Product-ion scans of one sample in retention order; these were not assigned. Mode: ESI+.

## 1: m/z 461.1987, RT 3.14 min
# m/z  RA (%)
102.0923  6
459.1837  18
461.1980  100

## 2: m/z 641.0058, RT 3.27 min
# m/z  RA (%)
455.9923  5
582.0074  11
602.0234  100
603.0280  18
622.0287  9
637.9775  6
638.2753  11
641.0057  5

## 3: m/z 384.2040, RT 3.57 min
# m/z  RA (%)
202.1062  17
251.0763  9
313.2098  11
331.2124  29
381.1924  16
381.6941  15
382.2029  10
384.2031  100

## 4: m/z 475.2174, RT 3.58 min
# m/z  RA (%)
475.2148  100

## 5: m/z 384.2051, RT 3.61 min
# m/z  RA (%)
72.0828  4
102.0914  2
156.1391  15
157.1431  2
178.1191  18
183.1488  32
184.1521  3
196.1280  3
205.1308  100
206.1314  5
223.1405  2
246.1560  2
313.2113  2
384.2018  2

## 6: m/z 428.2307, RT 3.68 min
# m/z  RA (%)
89.0594  3
123.1149  3
177.1122  3
233.0656  4
240.1117  3
251.0813  4
277.0903  5
403.2172  4
425.2198  18
425.7215  9
426.2286  8
426.7209  4
428.2307  100

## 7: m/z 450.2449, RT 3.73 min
# m/z  RA (%)
89.0585  5
133.0850  5
144.0761  3
155.0680  3
161.0662  3
177.1126  2
202.1104  5
277.0905  3
359.2458  3
425.2195  4
447.2357  24
447.7408  10
448.2289  5
450.2448  100

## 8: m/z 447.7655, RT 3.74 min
# m/z  RA (%)
133.0855  100
177.1096  54
277.0964  61
425.2253  61

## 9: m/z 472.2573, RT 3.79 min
# m/z  RA (%)
89.0613  9
102.0941  7
123.1145  4
133.0864  7
177.1094  4
181.0341  4
202.1058  5
218.0994  4
238.0886  6
277.0934  5
469.2513  20
469.7573  9
470.2533  5
472.2573  100

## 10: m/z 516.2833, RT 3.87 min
# m/z  RA (%)
89.0608  4
102.0938  4
133.0874  4
144.0779  3
333.0669  4
367.0359  3
385.0490  8
513.2732  5
513.7727  10
516.2850  100

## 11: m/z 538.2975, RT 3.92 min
# m/z  RA (%)
133.0843  7
535.2849  12
535.7917  6
538.2979  100

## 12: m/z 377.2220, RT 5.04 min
# m/z  RA (%)
118.0781  4
331.2139  8
375.2083  12
377.2193  100

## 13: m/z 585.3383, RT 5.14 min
# m/z  RA (%)
115.0397  6
123.1171  22
124.1201  5
159.0649  9
202.1054  18
216.1216  100
217.1248  11
242.1386  9
324.2164  24
371.1683  6
371.2173  42
372.2192  15
558.0182  16
585.3350  40

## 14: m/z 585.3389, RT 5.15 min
# m/z  RA (%)
123.1162  23
155.0678  4
159.0639  15
202.1073  8
216.1223  100
217.1254  11
242.1455  5
298.2029  5
324.2147  9
371.2175  26
372.2288  4
558.0154  11
559.0203  5
585.3396  27

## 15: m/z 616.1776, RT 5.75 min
# m/z  RA (%)
393.9711  1
413.9725  1
475.9988  1
477.9913  1
498.1492  1
540.0033  3
555.1686  2
556.1719  1
557.1642  32
558.0118  1
558.1663  12
559.1696  2
614.1802  8
616.1774  100

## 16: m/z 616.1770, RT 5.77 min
# m/z  RA (%)
393.9683  1
475.9971  1
477.9913  1
498.1526  2
540.0043  2
543.1484  1
555.1682  2
556.1720  1
557.1638  30
558.0120  1
558.1683  13
559.1691  2
614.1801  6
616.1772  100

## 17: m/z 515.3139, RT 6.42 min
# m/z  RA (%)
86.0979  7
104.1079  46
105.1108  3
146.9814  16
184.0730  4
240.0991  3
313.2729  23
314.2729  4
459.2484  100
460.2516  16
478.2627  2
478.3284  7
485.7780  3
515.3127  4

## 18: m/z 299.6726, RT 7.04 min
# m/z  RA (%)
86.0993  17
104.1079  67
112.9925  27
125.0006  26
136.9320  37
139.0314  16
149.0118  18
154.9417  26
172.9513  30
184.0720  100
190.9636  22
198.9683  14
216.9762  25
228.9805  28

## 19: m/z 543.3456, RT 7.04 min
# m/z  RA (%)
86.0977  6
104.1072  37
105.1105  2
146.9814  16
184.0711  2
341.3048  18
342.3073  3
443.2502  2
477.2331  2
487.2799  100
488.2829  15
506.3095  2
506.3589  4
543.3503  2

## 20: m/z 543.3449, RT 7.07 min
# m/z  RA (%)
86.0992  3
104.1067  28
146.9822  22
164.9911  2
184.0753  5
240.0961  2
341.3052  24
342.3098  4
443.2500  2
477.2342  2
487.2079  4
487.2799  100
488.2824  15
513.8181  2

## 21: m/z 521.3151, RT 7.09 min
# m/z  RA (%)
86.0980  4
104.1077  19
124.9999  5
184.0727  100
185.0753  3
258.1080  3
341.3057  6
506.3609  3
521.3088  2

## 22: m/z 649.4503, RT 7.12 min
# m/z  RA (%)
124.9993  2
184.0726  82
185.0767  5
646.4088  6
647.2032  3
647.3375  2
647.4083  3
649.4484  100

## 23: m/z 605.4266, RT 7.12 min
# m/z  RA (%)
104.1061  4
184.0726  22
185.0744  1
341.2978  1
342.3038  2
463.3076  2
464.3164  2
465.3618  1
467.3334  2
473.3231  1
487.2782  3
546.3577  3
561.2819  2
605.4243  100

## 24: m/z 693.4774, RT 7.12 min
# m/z  RA (%)
124.9984  4
184.0726  100
185.0762  4
341.2915  5
549.3712  4
693.4779  31

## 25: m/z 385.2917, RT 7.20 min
# m/z  RA (%)
131.0878  5
171.1165  6
283.2664  3
324.3225  4
385.2903  100

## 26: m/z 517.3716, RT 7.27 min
# m/z  RA (%)
184.0722  5
449.1949  7
467.2066  7
468.2122  4
476.2859  3
517.3710  100

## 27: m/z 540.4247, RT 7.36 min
# m/z  RA (%)
102.0894  6
104.1072  27
123.1156  18
184.0723  100
185.0766  7
283.2644  26
340.3210  91
341.3253  21
355.3224  10
483.2457  7
520.3756  6
538.3387  6
538.3914  29
540.4300  24

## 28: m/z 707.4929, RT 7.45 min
# m/z  RA (%)
184.0729  23
341.3080  2
707.4932  100

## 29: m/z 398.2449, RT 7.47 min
# m/z  RA (%)
183.1187  3
184.0724  6
331.2146  3
398.2454  100

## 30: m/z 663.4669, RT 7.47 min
# m/z  RA (%)
184.0730  16
477.3345  1
663.4658  100

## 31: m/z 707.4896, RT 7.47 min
# m/z  RA (%)
184.0726  71
185.0766  6
398.2451  5
521.3868  6
707.4907  100

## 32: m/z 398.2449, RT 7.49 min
# m/z  RA (%)
184.0754  5
301.2040  2
311.1898  3
317.1993  2
329.1973  4
396.2274  2
398.2448  100

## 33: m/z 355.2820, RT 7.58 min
# m/z  RA (%)
90.9765  2
317.1788  5
335.1894  10
355.2814  100

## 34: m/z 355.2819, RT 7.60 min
# m/z  RA (%)
303.1834  8
317.1796  5
335.1872  14
355.2816  100

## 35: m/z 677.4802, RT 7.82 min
# m/z  RA (%)
184.0729  36
185.0742  3
207.9941  3
341.3099  3
675.4493  3
677.4821  100

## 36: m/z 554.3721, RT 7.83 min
# m/z  RA (%)
184.0737  16
299.1966  6
340.3199  3
425.3154  5
427.3359  3
552.3998  3
554.3732  100

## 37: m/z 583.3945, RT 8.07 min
# m/z  RA (%)
184.0777  2
323.1487  3
558.0172  4
580.8757  2
583.3958  100

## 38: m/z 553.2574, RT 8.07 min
# m/z  RA (%)
349.2089  3
419.1833  5
506.3612  3
553.2565  100

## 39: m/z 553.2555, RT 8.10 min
# m/z  RA (%)
339.2152  5
419.1862  10
550.6281  5
551.6463  4
553.2568  100

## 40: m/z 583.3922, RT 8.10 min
# m/z  RA (%)
184.0714  3
447.2928  3
558.0174  4
581.3307  4
583.3940  100

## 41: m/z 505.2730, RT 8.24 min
# m/z  RA (%)
505.2716  100

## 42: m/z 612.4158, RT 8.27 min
# m/z  RA (%)
389.2524  2
610.4077  2
610.8923  2
612.4145  100

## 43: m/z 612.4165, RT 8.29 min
# m/z  RA (%)
117.0915  3
301.2092  4
389.2525  3
447.2951  3
610.3654  2
612.4149  100

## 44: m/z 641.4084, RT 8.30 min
# m/z  RA (%)
146.9796  6
184.0716  3
301.2095  2
437.1837  3
439.3832  2
461.3585  4
505.2754  7
506.2804  2
638.3785  4
638.4652  8
639.3142  3
639.3907  49
639.4736  3
641.4086  100

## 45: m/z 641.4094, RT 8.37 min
# m/z  RA (%)
301.2068  2
505.2709  2
638.3672  3
639.2993  1
639.3920  22
641.4086  100

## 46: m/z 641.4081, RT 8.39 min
# m/z  RA (%)
134.0589  1
184.0709  2
377.2460  1
505.2712  3
506.2704  2
557.3708  1
638.3779  2
639.3945  22
641.4091  100

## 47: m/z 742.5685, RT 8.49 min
# m/z  RA (%)
86.0982  4
146.9823  12
184.0730  100
185.0774  4
243.1735  2
537.5282  10
538.5299  3
558.4868  3
559.5036  3
683.3931  2
683.4980  27
684.5078  10
685.5037  3
742.5744  21

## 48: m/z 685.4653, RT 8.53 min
# m/z  RA (%)
184.0704  5
327.2230  8
389.2269  5
683.4042  6
683.4497  13
683.9402  5
685.4660  100

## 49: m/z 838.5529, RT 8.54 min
# m/z  RA (%)
146.9812  10
184.0732  100
651.5333  9
652.6022  15
653.4748  11
655.4911  28
776.5961  16
777.4695  11
779.4867  26
780.4886  13
835.6633  16
836.5359  15
836.6672  11
838.5568  33

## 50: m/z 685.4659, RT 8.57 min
# m/z  RA (%)
184.0723  6
216.9238  4
317.2060  7
333.2015  5
683.3813  4
683.4485  18
683.6822  4
685.4650  100

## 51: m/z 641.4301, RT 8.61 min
# m/z  RA (%)
505.2781  9
639.3861  12
639.9125  6
641.4346  100

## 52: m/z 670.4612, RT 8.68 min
# m/z  RA (%)
184.0759  3
226.9549  4
311.2953  3
667.4179  3
670.4578  100

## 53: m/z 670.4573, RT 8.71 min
# m/z  RA (%)
184.0736  5
226.9495  1
389.2501  3
667.4249  1
668.4110  2
670.4581  100

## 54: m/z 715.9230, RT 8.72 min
# m/z  RA (%)
125.0005  4
126.0542  9
138.0533  7
144.0647  4
184.0732  100
186.0777  13
204.0838  6
226.9528  4
264.2686  12
282.2780  6
520.5161  8
521.5131  6
575.5037  4
713.4961  5

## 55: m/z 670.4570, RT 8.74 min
# m/z  RA (%)
117.0913  1
184.0737  4
226.9494  1
311.2938  2
389.2444  2
447.2994  1
505.3312  1
621.4089  1
667.4427  1
670.4586  100

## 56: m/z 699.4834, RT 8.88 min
# m/z  RA (%)
158.9642  4
184.0723  7
226.9528  25
311.2941  13
312.2971  6
313.2683  4
674.1181  5
679.1111  5
696.6579  8
697.6626  7
699.4794  100

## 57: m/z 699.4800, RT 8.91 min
# m/z  RA (%)
184.0722  6
226.9526  7
311.2941  15
312.2990  4
329.2393  2
447.2884  3
505.2817  2
505.3328  2
664.4418  2
696.6420  2
697.4293  2
699.4780  100

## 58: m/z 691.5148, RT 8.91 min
# m/z  RA (%)
117.0910  2
184.0725  6
311.2972  2
353.2296  8
409.2516  2
447.2988  4
563.3771  2
621.4227  2
688.4799  10
688.7827  4
689.1149  6
689.4956  11
689.7920  3
691.5143  100

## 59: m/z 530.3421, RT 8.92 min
# m/z  RA (%)
527.3903  7
528.3239  25
530.3377  100

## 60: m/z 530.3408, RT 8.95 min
# m/z  RA (%)
329.2483  6
527.3926  100
528.3292  15
528.3992  35
530.3427  53

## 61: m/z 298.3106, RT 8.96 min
# m/z  RA (%)
184.8884  15
298.3102  100

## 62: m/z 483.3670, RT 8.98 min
# m/z  RA (%)
184.8889  6
481.4057  5
483.3681  100

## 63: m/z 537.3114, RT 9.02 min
# m/z  RA (%)
129.9904  4
534.3267  3
537.3110  100

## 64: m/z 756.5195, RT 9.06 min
# m/z  RA (%)
135.1168  4
179.1395  5
184.0722  100
216.9258  5
226.9482  4
277.2159  6
308.2914  5
375.2501  7
599.5007  10
615.4976  21
616.5054  7
753.4937  5
754.4839  5
754.5482  5

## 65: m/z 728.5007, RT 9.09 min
# m/z  RA (%)
184.0731  24
277.2168  12
311.2956  7
320.8619  7
339.2883  11
339.3268  12
340.3199  7
585.4868  5
589.4870  17
627.5255  5
725.4457  8
725.5066  5
725.6873  7
728.5004  100

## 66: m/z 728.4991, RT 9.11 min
# m/z  RA (%)
184.0748  12
252.8810  3
311.2899  6
320.8639  3
339.2864  5
339.3294  7
340.3328  3
341.3039  3
589.4914  6
724.6842  3
725.6841  3
726.4347  2
726.5018  3
728.5006  100

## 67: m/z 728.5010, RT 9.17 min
# m/z  RA (%)
175.1341  2
184.0730  4
184.8882  2
252.8775  1
265.9611  2
311.2962  3
320.8635  2
339.2889  3
339.3262  2
341.3026  2
388.8529  2
585.4884  1
725.6913  2
728.5010  100

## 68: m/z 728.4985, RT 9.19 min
# m/z  RA (%)
184.0721  10
184.8923  2
226.9512  2
252.8759  4
311.2922  3
312.2932  3
320.8661  3
339.3239  5
340.3283  3
341.3043  2
585.4873  3
725.4861  2
725.6912  2
728.5009  100

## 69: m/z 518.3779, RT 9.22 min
# m/z  RA (%)
90.9759  3
249.0657  4
305.1302  24
306.1316  6
361.1926  100
362.1967  22
363.1974  5
417.1977  3
417.2552  56
418.2565  15
419.2590  3
451.3710  3
473.3173  18
474.3271  9

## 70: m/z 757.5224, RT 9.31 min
# m/z  RA (%)
90.9782  4
164.0069  2
184.0736  60
226.9491  6
352.9046  2
451.3908  2
577.5203  2
597.4800  2
615.4969  4
621.4941  2
701.4499  2
755.4585  2
755.5120  7
757.5228  100

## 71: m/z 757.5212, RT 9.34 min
# m/z  RA (%)
120.9678  2
157.1034  2
158.9676  2
184.0726  45
226.9512  3
352.8037  2
389.2548  2
563.3728  2
597.4924  2
601.5223  2
617.5120  2
744.4943  2
755.4757  2
757.5218  100

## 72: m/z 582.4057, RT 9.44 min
# m/z  RA (%)
158.9632  6
184.8862  5
198.1488  3
226.9503  3
252.8769  8
582.4062  100

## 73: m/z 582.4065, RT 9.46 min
# m/z  RA (%)
158.9635  8
184.8907  3
226.9556  4
310.8319  3
320.8684  3
582.4044  100

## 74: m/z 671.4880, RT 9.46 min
# m/z  RA (%)
184.0740  10
226.9517  6
265.9606  6
335.2183  14
336.2158  3
392.2498  3
625.0832  3
668.7729  7
669.1046  9
669.4316  7
669.7811  6
671.4880  100

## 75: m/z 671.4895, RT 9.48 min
# m/z  RA (%)
129.9917  3
158.9611  4
184.0731  6
226.9485  5
265.9630  5
311.2923  3
335.2206  6
391.2455  3
668.7751  6
669.1062  7
669.4509  11
669.7778  4
671.4882  100

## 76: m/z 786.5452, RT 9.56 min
# m/z  RA (%)
120.9655  3
146.9815  4
164.0094  2
184.0729  100
185.0748  6
226.9500  3
603.5373  6
605.5516  15
606.5574  6
643.4716  2
741.4449  2
784.4941  4
784.5884  2
786.5417  71

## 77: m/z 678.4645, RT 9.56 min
# m/z  RA (%)
184.0721  17
200.9535  11
216.9243  7
656.0833  4
675.4566  5
675.4977  8
676.4791  6
678.4609  100

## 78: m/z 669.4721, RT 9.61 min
# m/z  RA (%)
129.9868  6
158.9632  16
226.9515  25
311.2946  7
333.2044  5
389.2245  5
622.0314  7
629.3793  7
644.4349  4
669.4708  100

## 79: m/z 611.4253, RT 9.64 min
# m/z  RA (%)
104.1076  6
184.0734  20
185.0771  3
200.9536  10
282.2769  3
299.3047  6
310.3114  8
565.5721  3
608.4523  6
609.4694  5
611.4266  100

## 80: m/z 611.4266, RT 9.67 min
# m/z  RA (%)
90.9765  3
104.1061  4
184.0749  21
200.9500  8
282.2782  7
310.3188  3
327.3342  2
608.4576  3
611.4243  100

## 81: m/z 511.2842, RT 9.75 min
# m/z  RA (%)
90.9765  4
142.9383  100
144.9343  5
158.9637  5
160.9498  16
243.9405  4
252.8833  4
262.2560  6
492.5578  5

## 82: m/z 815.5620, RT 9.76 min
# m/z  RA (%)
120.9640  2
158.9623  2
164.9204  2
184.0739  70
185.0727  4
207.9977  15
226.9497  2
232.9099  3
605.5596  4
627.5344  3
629.5466  2
812.5461  4
813.5461  2
815.5648  100

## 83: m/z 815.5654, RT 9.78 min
# m/z  RA (%)
120.9658  2
164.9223  3
184.0731  64
185.0783  2
207.9954  12
226.9519  2
232.9076  3
605.5570  3
606.5522  3
627.5449  2
673.5239  3
812.5366  5
813.5561  3
815.5640  100

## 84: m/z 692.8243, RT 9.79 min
# m/z  RA (%)
158.9637  6
164.9191  6
184.0725  100
185.0764  12
216.9204  14
226.9501  30
284.8084  6
311.3001  15
352.8065  7
690.4857  10

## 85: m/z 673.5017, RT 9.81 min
# m/z  RA (%)
129.9885  3
145.1003  3
226.9493  14
243.9399  4
265.9624  5
335.2224  10
391.2433  5
670.4799  3
671.4962  4
673.5054  100

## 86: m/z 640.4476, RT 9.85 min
# m/z  RA (%)
129.9873  3
142.9403  4
145.1011  3
158.9623  3
159.1168  2
164.9214  5
200.9515  3
216.9184  3
226.9494  3
576.4976  3
614.7498  3
638.7487  6
640.4470  100

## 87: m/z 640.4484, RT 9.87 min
# m/z  RA (%)
90.9794  2
197.9735  3
200.9504  4
293.2144  2
640.4483  100

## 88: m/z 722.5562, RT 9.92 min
# m/z  RA (%)
142.9397  3
158.9629  2
184.0730  9
216.9253  3
226.9523  10
311.2943  4
339.3257  3
541.4737  2
655.4957  2
664.4683  4
719.4957  5
719.9973  3
720.4971  3
722.5556  100

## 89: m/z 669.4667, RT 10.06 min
# m/z  RA (%)
90.9796  9
129.9883  4
158.9634  23
226.9508  43
536.3353  4
622.0382  9
669.4684  100

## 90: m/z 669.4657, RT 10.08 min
# m/z  RA (%)
90.9763  3
129.9906  2
158.9628  14
226.9505  25
294.9396  2
389.2351  3
536.3356  3
622.0281  4
669.4691  100

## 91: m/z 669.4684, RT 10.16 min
# m/z  RA (%)
129.9883  5
158.9638  46
173.1529  6
197.9770  6
226.9518  66
622.0302  11
669.4658  100

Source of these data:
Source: Mus musculus
Instrument: impact
Preparation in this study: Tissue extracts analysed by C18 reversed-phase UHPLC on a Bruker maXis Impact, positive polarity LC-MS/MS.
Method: C18 RP-UHPLC positive maXis Impact
Material: cervix
Treatment: Candida colonization
Accession: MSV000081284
